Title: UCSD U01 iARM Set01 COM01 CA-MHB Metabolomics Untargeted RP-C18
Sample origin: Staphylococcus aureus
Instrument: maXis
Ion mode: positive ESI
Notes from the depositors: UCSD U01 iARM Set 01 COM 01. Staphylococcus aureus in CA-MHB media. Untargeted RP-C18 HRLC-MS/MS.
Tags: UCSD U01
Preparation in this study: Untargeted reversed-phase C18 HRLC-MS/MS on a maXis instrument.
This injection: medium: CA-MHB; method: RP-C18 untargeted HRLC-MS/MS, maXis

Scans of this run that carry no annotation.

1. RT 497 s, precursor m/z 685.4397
685.4362	999
190.9075	84

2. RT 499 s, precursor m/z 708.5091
551.3298	999
607.3940	797
663.4550	786
495.2665	666
664.4590	556
608.3943	483
706.4851	391
552.3370	337
706.1490	333
496.2668	287
706.8231	256
157.1268	212
704.9703	124
439.2059	121
609.3939	118
705.4711	95
665.4634	94
553.3341	70
497.2799	67
115.0813	61
81.0387	57
705.8138	54
357.0725	47
99.0842	43

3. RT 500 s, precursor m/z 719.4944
719.4938	999
551.3300	349
607.3898	288
495.2653	280
663.4531	191
157.1269	127
552.3295	115
664.4520	88
608.3913	76
496.2739	59
177.1228	40
439.2002	39
551.2570	26
429.2828	22
552.2822	21

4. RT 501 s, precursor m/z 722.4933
719.4936	999
685.4364	923
719.9974	829
607.3933	558
551.3312	537
720.4950	486
663.4550	364
495.2658	323
608.3926	293
664.4560	231
552.3340	205
686.4389	161
496.2736	118
719.4279	59
609.3972	53
439.2085	43
496.2285	36
553.3408	32
665.4584	26
685.3156	23

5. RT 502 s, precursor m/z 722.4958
685.4351	999
719.4957	700
607.3924	619
719.9958	574
551.3285	557
663.4540	500
495.2671	479
608.3953	287
720.4976	242
664.4590	237
552.3350	193
496.2709	161
686.4386	149
439.2043	82
609.3978	57
440.2095	42
553.3391	39
665.4565	35
551.2538	34
664.3955	28
663.3648	22
87.0479	21

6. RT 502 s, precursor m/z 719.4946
719.4949	999
551.3293	722
607.3944	593
663.4565	525
495.2644	343
552.3327	181
608.3917	156
664.4547	122
496.2758	96
439.2033	72
157.1246	55
663.3942	43
117.0954	37
607.2918	36

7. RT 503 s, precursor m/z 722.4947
685.4349	999
607.3931	787
663.4553	588
551.3311	531
719.4959	483
495.2686	422
608.3953	291
664.4578	279
719.9965	254
496.2687	193
552.3337	181
686.4397	174
720.4928	159
665.4642	67
439.2063	64
609.4016	60
552.2819	43
497.2743	41
553.3340	40
440.2121	26
609.3436	24
685.3158	24

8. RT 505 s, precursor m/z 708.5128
551.3296	999
663.4526	907
607.3925	766
495.2645	638
608.3940	487
706.4863	480
664.4575	422
706.8190	366
552.3287	327
706.1490	299
496.2709	273
705.4679	163
439.2065	142
704.9698	105
665.4625	101
609.4039	89
553.3302	75
705.9629	50
497.2737	37
117.0963	35
157.1171	32
706.0763	28

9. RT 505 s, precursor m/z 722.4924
685.4368	999
551.3314	849
607.3907	838
495.2668	699
663.4565	524
608.3917	336
664.4570	271
552.3317	252
719.4956	240
496.2704	197
686.4362	195
720.0008	185
439.1999	110
665.4572	84
609.4022	70
720.4888	65
553.3365	64
495.2147	54
440.2181	32
551.1595	32
497.2775	30
663.3787	28
720.9894	28
87.0495	24

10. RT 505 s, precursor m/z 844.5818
844.5873	999
175.1382	67
233.1775	45
117.0938	43
814.5291	42
186.1275	39

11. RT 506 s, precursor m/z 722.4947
685.4382	999
551.3303	785
607.3915	776
495.2687	652
663.4586	529
552.3324	330
608.3936	309
664.4539	303
686.4394	190
496.2679	180
719.4913	153
439.2048	105
609.4044	76
719.9977	76
665.4631	58
497.2740	55
551.2609	53
720.4971	43
663.3944	40
553.3268	35
440.2045	28

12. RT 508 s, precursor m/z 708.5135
607.3932	999
551.3285	919
663.4547	763
495.2670	748
706.4882	634
706.1495	588
706.8214	459
608.3963	425
664.4586	418
552.3333	366
496.2697	239
439.2005	171
609.3954	111
705.4692	99
665.4651	85
704.9774	75
440.2076	74
663.3691	58
705.8196	50
708.5152	42
117.0918	41
647.4186	36

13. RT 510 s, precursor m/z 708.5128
706.4849	999
663.4545	983
551.3312	859
607.3924	858
495.2682	572
706.8167	571
706.1514	570
664.4587	429
608.3935	289
552.3347	250
496.2674	179
705.4803	122
609.3939	96
665.4614	67
553.3262	65
704.9722	63
439.2084	61
497.2761	52

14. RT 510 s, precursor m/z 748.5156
748.5157	999
157.1277	119
608.3956	46
551.3425	42
158.1263	41
495.2783	40
607.3871	40

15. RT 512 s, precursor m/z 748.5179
748.5179	999
157.1264	90
99.0857	59

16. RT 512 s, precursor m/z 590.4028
590.4037	999
587.5510	716
588.5545	263
588.8985	86
588.3892	61

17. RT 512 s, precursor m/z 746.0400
157.1246	999
215.1702	551
273.2125	513

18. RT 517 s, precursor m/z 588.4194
558.0126	999
175.1349	493

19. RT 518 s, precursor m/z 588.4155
558.0224	999
233.1753	731
80.9539	717
585.4749	557

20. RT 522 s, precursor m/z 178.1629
149.1241	999
178.1629	528
148.1169	191
150.1278	141
134.1009	91
135.1075	80

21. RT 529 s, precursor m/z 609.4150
609.4157	999
117.0965	61
87.0503	32
175.1328	30
389.2597	19

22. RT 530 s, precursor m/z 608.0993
605.3759	999
605.4240	993
117.0949	947
429.2766	534
175.1380	517
233.1755	517
186.1272	477
606.3927	477
371.2401	442

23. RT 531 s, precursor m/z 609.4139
609.4164	999
117.0970	53
175.1370	23
487.3232	19

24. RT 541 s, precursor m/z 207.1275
148.0913	999
165.1174	417
124.0918	377
83.0661	264
149.0921	118
166.1010	106
150.0691	58
125.0899	49

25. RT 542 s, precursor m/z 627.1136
624.0342	999
355.0750	474
175.1336	207
285.0092	160
623.0262	157
223.0663	139
625.0342	136
299.0639	129
359.0304	129
625.3422	114
117.0963	111
356.0772	97

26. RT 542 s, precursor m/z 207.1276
148.0920	999
83.0661	458
165.1190	426
124.0922	375
150.0701	113
166.1030	97
66.0413	74
125.0779	64
147.0991	55

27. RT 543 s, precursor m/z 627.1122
624.0338	999
355.0726	436
625.0391	230
175.1382	166
223.0680	166
225.0458	149
542.0241	139
356.0695	122
117.0958	118
300.0663	118
224.0652	109
299.0615	102
503.3089	96
359.0315	93
115.0812	89

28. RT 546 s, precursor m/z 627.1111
624.0347	999
117.0947	381
175.1362	347
355.0724	269
233.1746	257
625.0385	232
299.0648	215
356.0726	200
371.1028	192
389.2543	158
186.1278	157
623.0443	157
223.0668	153
285.0168	142
313.1972	141
478.0059	140
255.1539	124
445.2787	120
331.2054	115
429.2878	115
625.5481	107

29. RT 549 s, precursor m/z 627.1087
624.0354	999
355.0723	401
223.0673	325
175.1374	272
117.0948	238
285.0099	196
625.5378	178
186.1280	171
625.0342	161
623.0303	159
389.2496	127
380.2433	123
359.0276	119
255.1641	113
496.3270	108
554.3837	105
621.4200	104
331.2156	102
356.0698	98
233.1769	94
625.4036	90

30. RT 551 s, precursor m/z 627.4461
624.0336	999
117.0953	570
355.0719	397
223.0725	282
625.5414	262
356.0706	247
291.2177	245
438.2831	245
625.0385	245
233.1785	240
389.2469	221
542.0151	221
299.0647	219
371.2424	189
313.1992	186

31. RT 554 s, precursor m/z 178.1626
149.1237	999
178.1633	447
148.1163	229
150.1288	194
135.1089	77
148.0967	41
108.0863	38

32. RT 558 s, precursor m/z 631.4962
586.4375	999
474.3124	912
530.3783	800
629.0961	706
628.7638	697
629.4310	484
475.3170	371
587.4397	356
531.3804	294
629.7638	287
588.4489	98
418.2507	88
355.0691	72
474.2626	65
532.3826	63
299.0641	60
285.0186	49

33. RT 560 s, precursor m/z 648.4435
648.4452	999
608.4257	197
609.4252	93
117.0961	73
646.9261	51
646.4316	39
175.1384	37
80.9531	34
186.1301	26
313.1978	25

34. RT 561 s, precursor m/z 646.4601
608.4247	999
175.1361	471
609.4270	428
117.0974	333
115.0782	266
371.2379	241
233.1749	238

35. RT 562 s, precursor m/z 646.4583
117.0948	999
608.4216	850
175.1353	523
233.1784	487
609.4189	410
291.2193	370
186.1276	338

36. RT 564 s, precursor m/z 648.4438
648.4424	999
117.0951	44
175.1347	33
646.9307	30
371.2443	30
608.4166	28
447.2925	18
487.3284	18
380.7431	16
389.2486	14
99.0866	13

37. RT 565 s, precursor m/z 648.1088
648.1094	999
117.0949	63
186.1281	34
233.1783	28
389.2500	24
313.1992	23
175.1367	20
371.2400	17
646.4227	16
380.2453	16
118.0973	16
447.3016	15
467.3188	15
291.2213	15
563.3724	14
429.2728	14
608.4200	13
612.9091	13

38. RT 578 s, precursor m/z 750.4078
709.3801	999
711.3804	511
710.3828	491
712.3837	169
226.9544	68
216.9237	68
713.3857	31
710.2942	22

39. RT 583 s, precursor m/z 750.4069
709.3796	999
711.3804	468
710.3834	449
712.3816	167
713.3856	23

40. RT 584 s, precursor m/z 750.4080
709.3809	999
711.3821	469
710.3841	460
712.3811	150
713.3794	29
693.3559	20
